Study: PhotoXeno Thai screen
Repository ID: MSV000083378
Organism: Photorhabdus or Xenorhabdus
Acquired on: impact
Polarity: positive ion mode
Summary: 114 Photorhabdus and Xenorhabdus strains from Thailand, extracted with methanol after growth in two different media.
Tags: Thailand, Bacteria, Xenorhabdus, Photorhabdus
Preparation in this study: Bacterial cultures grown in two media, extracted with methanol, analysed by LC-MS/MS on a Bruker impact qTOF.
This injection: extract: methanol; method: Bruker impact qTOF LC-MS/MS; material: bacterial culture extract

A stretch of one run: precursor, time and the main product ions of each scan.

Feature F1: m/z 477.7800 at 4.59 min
133.085 50, 134.088 3, 159.091 4, 177.112 20, 185.166 3, 202.084 12, 221.138 4, 250.088 100, 251.091 13, 252.085 5, 265.161 3, 459.280 30, 460.281 8, 477.781 3

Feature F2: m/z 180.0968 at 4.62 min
95.048 3, 106.064 8, 108.080 100, 109.087 93, 110.059 7, 110.095 28, 124.075 25, 134.060 11, 134.096 7, 138.091 5, 152.070 22, 152.107 19, 162.092 47, 163.095 6

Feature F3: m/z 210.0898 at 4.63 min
107.059 9, 109.075 36, 118.063 4, 121.075 11, 122.083 93, 123.089 12, 130.065 4, 135.092 7, 150.091 11, 151.122 6, 152.130 11, 162.092 19, 165.139 100, 166.142 9

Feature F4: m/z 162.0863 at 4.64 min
105.043 32, 105.069 30, 106.064 50, 110.059 27, 117.056 34, 118.064 75, 119.071 44, 120.081 56, 128.062 99, 129.069 100, 130.068 27, 134.059 46, 134.095 54, 155.058 36

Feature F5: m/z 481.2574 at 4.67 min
120.080 5, 129.101 4, 130.085 5, 136.075 7, 154.085 4, 155.080 4, 180.101 7, 185.092 4, 241.133 11, 243.150 7, 244.118 10, 246.113 5, 441.256 4, 481.262 100

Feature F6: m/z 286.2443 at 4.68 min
108.080 45, 129.068 39, 134.095 56, 154.086 78, 170.097 51, 170.155 32, 198.092 100, 225.140 43, 227.119 38, 239.154 35, 256.096 54, 264.113 64, 265.117 79, 269.165 78

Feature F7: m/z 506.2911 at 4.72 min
129.102 100, 130.105 10, 133.085 36, 157.097 59, 171.112 9, 177.112 12, 270.181 20, 286.140 13, 317.219 13, 428.251 94, 428.753 39, 429.255 10, 503.310 10, 506.296 34

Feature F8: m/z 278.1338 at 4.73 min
103.053 24, 119.048 31, 120.080 48, 128.063 24, 129.069 100, 131.084 53, 146.096 51, 156.101 34, 166.123 21, 191.085 42, 192.094 55, 203.085 19, 220.088 61, 232.133 23

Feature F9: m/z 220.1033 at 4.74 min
96.080 11, 108.054 100, 108.079 11, 110.095 8, 115.054 12, 118.039 8, 118.064 24, 128.063 8, 129.068 9, 134.094 10, 146.059 15, 170.117 8, 176.118 8, 191.085 10

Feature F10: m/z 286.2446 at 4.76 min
129.069 11, 136.075 18, 151.086 89, 156.080 32, 170.154 30, 184.112 15, 198.128 28, 226.123 100, 227.126 21, 236.082 24, 237.089 14, 266.128 22, 267.148 17, 284.176 40

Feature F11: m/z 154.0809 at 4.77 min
95.059 39, 101.037 62, 102.040 34, 108.080 67, 115.053 100, 116.050 27, 117.045 29, 126.045 31, 127.053 67, 128.062 82, 129.066 46, 131.072 34, 143.072 53, 144.079 51

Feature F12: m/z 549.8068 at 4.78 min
129.101 17, 130.084 18, 207.148 17, 217.119 18, 224.146 16, 258.132 100, 259.137 19, 275.177 16, 278.137 22, 291.134 44, 296.088 19, 343.161 20, 548.248 28, 548.306 28

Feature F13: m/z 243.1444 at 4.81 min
103.053 3, 115.053 7, 117.069 23, 128.061 3, 129.069 4, 133.075 3, 134.096 2, 143.073 3, 147.091 5, 156.080 10, 184.112 5, 225.138 100, 226.123 17, 226.141 15

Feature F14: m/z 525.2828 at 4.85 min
110.070 7, 136.075 15, 171.076 10, 199.071 10, 200.107 11, 212.128 8, 236.125 18, 247.109 7, 258.133 9, 269.089 47, 270.094 11, 280.116 11, 293.103 7, 525.288 100

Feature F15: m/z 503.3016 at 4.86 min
128.070 37, 129.101 49, 133.085 41, 173.129 57, 194.117 45, 201.135 73, 212.129 49, 243.148 40, 245.165 72, 247.107 100, 251.122 37, 258.134 96, 260.130 65, 300.193 45

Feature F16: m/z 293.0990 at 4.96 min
117.069 24, 120.080 24, 129.070 49, 130.066 16, 146.095 34, 156.080 17, 162.090 15, 180.102 100, 184.111 16, 200.109 15, 227.154 85, 228.157 23, 243.149 27, 289.155 22

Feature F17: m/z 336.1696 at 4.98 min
114.091 25, 120.079 7, 142.085 10, 149.107 13, 175.123 7, 202.134 10, 216.105 9, 231.173 14, 244.181 9, 252.175 7, 269.201 10, 292.184 64, 293.186 16, 336.174 100

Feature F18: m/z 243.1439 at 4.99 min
105.069 39, 117.068 21, 128.062 20, 129.069 43, 134.096 29, 156.080 100, 174.091 70, 182.097 30, 184.112 46, 198.128 30, 200.107 34, 225.139 27, 226.122 96, 228.128 48

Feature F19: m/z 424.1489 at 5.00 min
112.075 9, 140.052 37, 166.068 100, 167.072 8, 203.118 9, 208.115 4, 209.123 12, 219.095 14, 226.126 8, 316.148 8, 318.163 27, 319.166 6, 362.153 58, 363.156 11

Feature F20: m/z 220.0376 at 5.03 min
105.035 40, 115.053 17, 120.078 15, 129.069 15, 152.056 22, 156.100 17, 168.102 22, 170.099 21, 180.089 19, 191.085 19, 192.094 18, 194.108 16, 216.104 32, 218.117 100

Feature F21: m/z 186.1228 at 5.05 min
97.968 18, 103.053 48, 115.053 44, 118.063 31, 128.063 30, 129.070 48, 130.065 35, 131.083 24, 144.080 34, 156.079 58, 161.108 18, 162.128 25, 163.087 100, 184.112 19

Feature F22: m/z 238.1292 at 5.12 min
105.069 44, 106.063 33, 115.053 92, 118.064 33, 128.062 36, 129.069 38, 130.065 50, 156.080 100, 170.096 39, 182.096 66, 183.103 48, 184.112 41, 185.119 42, 209.106 36

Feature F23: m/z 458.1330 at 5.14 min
120.080 8, 146.098 7, 156.078 10, 159.092 8, 184.112 67, 201.138 100, 202.143 13, 215.119 12, 227.152 8, 243.109 7, 245.125 9, 374.258 21, 396.136 9, 413.233 7

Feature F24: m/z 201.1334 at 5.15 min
104.048 3, 115.053 3, 128.061 16, 129.069 13, 143.072 11, 155.061 4, 156.080 100, 157.084 12, 167.085 2, 168.081 7, 169.088 10, 184.112 25, 185.115 4

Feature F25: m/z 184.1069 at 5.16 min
115.054 8, 116.060 3, 128.061 17, 129.069 12, 138.127 4, 141.069 3, 143.072 13, 155.061 5, 156.080 100, 157.083 10, 166.123 6, 167.074 4, 168.081 10, 169.088 12

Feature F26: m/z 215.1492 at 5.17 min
95.059 41, 121.075 30, 122.082 13, 123.090 7, 128.061 5, 129.069 5, 137.107 100, 138.110 9, 170.096 12, 173.107 16, 198.091 8, 199.123 79, 200.129 41, 201.134 5

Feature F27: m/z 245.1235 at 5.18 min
128.061 6, 129.069 8, 143.073 8, 156.080 100, 157.084 11, 167.085 3, 168.081 3, 169.088 8, 184.112 59, 185.115 7, 199.123 3, 201.138 5

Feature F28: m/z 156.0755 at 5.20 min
102.045 8, 103.053 12, 104.049 8, 115.054 24, 116.048 13, 116.976 8, 117.057 26, 118.066 10, 127.053 25, 128.061 100, 129.069 27, 130.064 31, 143.072 7, 144.081 17

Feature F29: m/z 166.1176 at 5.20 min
103.053 18, 115.053 79, 116.057 20, 117.058 35, 117.068 38, 118.072 13, 127.054 12, 128.061 27, 129.068 14, 130.065 30, 143.072 71, 144.079 100, 145.084 35, 155.060 18

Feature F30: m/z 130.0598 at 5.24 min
95.050 16, 102.044 19, 103.053 100, 104.053 10, 104.954 4, 105.043 43, 106.046 5, 106.064 7, 106.906 5, 110.022 6, 115.060 5, 117.057 17, 128.055 22, 128.082 12

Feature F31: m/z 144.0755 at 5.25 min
95.047 6, 102.044 3, 103.053 13, 115.053 100, 116.059 14, 117.057 93, 118.064 24, 119.067 4, 127.053 13, 128.060 20, 129.068 13, 130.064 9, 140.050 4, 142.065 20

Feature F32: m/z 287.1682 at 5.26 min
105.033 6, 117.069 50, 130.065 20, 144.080 33, 162.090 6, 171.091 8, 197.108 8, 198.115 9, 225.139 8, 227.154 100, 228.101 5, 228.157 13, 269.165 37, 270.169 6

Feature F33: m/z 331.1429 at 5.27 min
162.115 20, 194.097 22, 196.112 90, 207.109 18, 222.128 20, 226.123 17, 239.154 100, 240.157 13, 244.116 16, 287.158 80, 288.161 17, 300.135 13, 309.161 14, 327.170 19

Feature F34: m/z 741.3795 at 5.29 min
111.042 1, 129.101 1, 133.085 3, 174.088 1, 175.094 2, 177.109 3, 186.090 1, 213.086 3, 389.079 2, 398.172 2, 405.161 2, 407.091 1, 526.321 1, 741.386 100

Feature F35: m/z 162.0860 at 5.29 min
103.053 8, 115.053 51, 116.058 6, 117.059 34, 117.068 41, 118.064 6, 127.054 15, 128.061 8, 129.069 10, 130.065 24, 143.072 57, 144.080 100, 145.083 13, 155.059 20

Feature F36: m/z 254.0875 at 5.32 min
96.043 47, 108.055 62, 110.059 22, 111.043 16, 112.051 12, 113.059 26, 128.070 19, 129.054 17, 134.095 8, 148.111 34, 152.107 100, 166.123 21, 194.118 72, 212.128 15

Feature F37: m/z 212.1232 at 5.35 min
96.043 4, 98.060 2, 98.095 7, 105.033 4, 108.043 6, 109.051 7, 118.065 3, 122.059 24, 122.095 5, 136.075 17, 150.091 100, 151.094 10, 152.106 6, 192.138 8

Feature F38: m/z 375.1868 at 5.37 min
105.069 8, 126.091 90, 127.094 9, 131.052 16, 144.080 7, 171.091 10, 174.095 36, 256.080 9, 285.105 8, 317.140 100, 318.143 13, 335.150 19, 357.181 7, 375.191 10

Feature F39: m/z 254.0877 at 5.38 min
96.043 33, 110.059 29, 111.043 21, 112.051 11, 113.059 29, 128.070 21, 129.054 20, 148.112 27, 152.107 100, 166.122 18, 176.107 7, 194.118 78, 212.128 17, 225.139 7

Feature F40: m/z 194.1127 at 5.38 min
95.060 14, 106.064 15, 108.080 24, 116.049 18, 120.079 17, 122.059 15, 135.091 15, 136.075 17, 144.044 26, 150.091 36, 154.071 14, 163.087 100, 164.107 30, 191.117 31

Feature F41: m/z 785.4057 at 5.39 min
128.070 3, 133.086 7, 159.095 3, 177.111 4, 216.103 3, 237.073 2, 238.082 3, 271.090 2, 331.136 2, 345.157 2, 376.139 2, 488.079 2, 537.343 2, 785.410 100

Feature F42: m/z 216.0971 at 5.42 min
105.033 100, 106.036 9, 110.059 8, 115.054 6, 128.061 16, 129.069 10, 138.054 7, 141.069 7, 143.085 7, 153.069 12, 155.085 9, 159.081 6, 171.080 15, 199.075 29

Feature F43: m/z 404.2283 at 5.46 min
99.043 20, 100.050 20, 111.043 17, 122.064 22, 128.069 33, 131.070 10, 133.086 100, 144.077 36, 166.091 22, 177.112 31, 188.104 17, 219.124 12, 276.160 18, 402.231 12

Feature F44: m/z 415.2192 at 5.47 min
99.042 3, 133.084 6, 149.023 5, 174.095 2, 185.119 6, 213.138 2, 349.154 5, 376.201 9, 377.191 6, 394.212 100, 395.216 29, 396.218 6, 412.222 12, 413.223 3

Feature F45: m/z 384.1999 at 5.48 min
102.067 50, 111.071 8, 124.080 36, 128.070 16, 133.085 100, 134.089 5, 146.093 13, 155.099 23, 177.112 26, 199.126 5, 221.138 5, 260.132 10, 382.046 4, 384.203 6

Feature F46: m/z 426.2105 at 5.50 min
99.043 26, 100.051 15, 111.043 24, 122.064 18, 131.069 14, 133.086 100, 144.078 23, 155.069 16, 177.113 19, 186.128 35, 196.108 88, 197.111 16, 216.102 15, 426.216 60

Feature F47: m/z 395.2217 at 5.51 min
102.067 12, 128.070 8, 133.086 100, 134.091 7, 144.076 61, 155.099 14, 166.090 46, 177.112 39, 188.103 19, 210.114 10, 221.138 12, 319.112 15, 377.143 12, 395.219 11

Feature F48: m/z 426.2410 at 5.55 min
99.042 14, 100.051 12, 111.043 22, 122.064 20, 131.070 9, 133.085 100, 144.077 32, 155.070 19, 166.091 20, 175.096 12, 177.112 30, 188.103 15, 196.109 12, 219.122 10

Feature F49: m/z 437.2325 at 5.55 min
99.042 22, 132.101 26, 133.085 100, 144.076 34, 166.092 33, 177.110 23, 185.129 36, 229.169 24, 274.141 19, 313.154 27, 393.214 22, 394.191 19, 435.221 29, 437.228 35

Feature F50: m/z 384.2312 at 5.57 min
108.081 19, 112.086 21, 128.070 100, 133.085 21, 140.068 22, 173.096 23, 194.098 19, 212.106 18, 230.116 33, 260.132 27, 319.157 25, 323.176 44, 337.164 37, 382.170 26

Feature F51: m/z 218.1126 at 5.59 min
103.053 4, 105.032 6, 107.048 31, 115.053 5, 118.065 4, 128.062 4, 129.069 4, 130.065 5, 135.043 28, 145.063 4, 162.055 100, 163.058 11, 190.050 33, 191.084 5

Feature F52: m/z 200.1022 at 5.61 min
103.053 6, 115.054 13, 117.069 5, 128.061 20, 129.069 28, 130.066 12, 144.081 8, 155.061 5, 155.085 6, 156.081 5, 157.088 5, 170.097 10, 172.112 100, 173.116 15

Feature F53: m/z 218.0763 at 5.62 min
105.033 9, 112.075 14, 129.071 6, 150.062 6, 162.055 67, 163.059 5, 170.097 9, 190.050 100, 190.086 6, 191.053 14, 198.128 13, 198.184 7, 200.107 11, 216.104 10

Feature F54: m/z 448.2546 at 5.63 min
99.043 13, 111.043 16, 122.064 14, 133.085 100, 144.076 30, 166.091 27, 174.087 66, 177.112 42, 188.103 17, 221.139 11, 241.135 14, 256.145 73, 387.239 13, 439.253 11

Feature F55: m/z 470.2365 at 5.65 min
99.044 7, 111.043 11, 122.065 7, 128.071 6, 133.085 33, 144.078 9, 166.091 9, 177.112 13, 229.170 13, 250.158 6, 427.285 76, 428.290 24, 468.210 8, 470.241 100

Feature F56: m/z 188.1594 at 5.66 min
107.058 6, 108.080 10, 111.054 21, 115.053 9, 117.058 6, 118.065 12, 120.079 11, 128.142 11, 133.075 6, 135.091 20, 144.080 6, 163.087 100, 164.089 9, 164.108 9

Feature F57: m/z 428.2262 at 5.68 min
102.066 36, 111.072 7, 124.080 30, 131.069 5, 133.085 100, 134.089 6, 146.092 15, 155.098 25, 174.087 6, 177.112 45, 199.126 9, 221.138 10, 369.160 5, 428.227 6

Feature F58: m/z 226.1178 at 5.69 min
95.023 8, 95.059 26, 107.059 17, 108.067 61, 109.075 22, 121.075 7, 129.069 6, 136.099 36, 151.122 46, 156.080 17, 186.115 100, 187.118 9, 198.127 9, 199.123 13

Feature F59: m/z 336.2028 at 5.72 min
105.033 18, 117.069 41, 126.091 21, 128.070 44, 129.071 26, 135.066 63, 142.026 17, 145.100 100, 193.104 77, 218.117 86, 228.138 34, 293.175 27, 310.158 17, 336.207 19

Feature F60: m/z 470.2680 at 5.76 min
102.067 11, 133.086 100, 144.077 32, 166.090 39, 177.112 35, 188.103 59, 210.116 15, 237.999 12, 424.239 43, 425.243 17, 430.216 11, 461.267 21, 461.764 27, 468.230 12
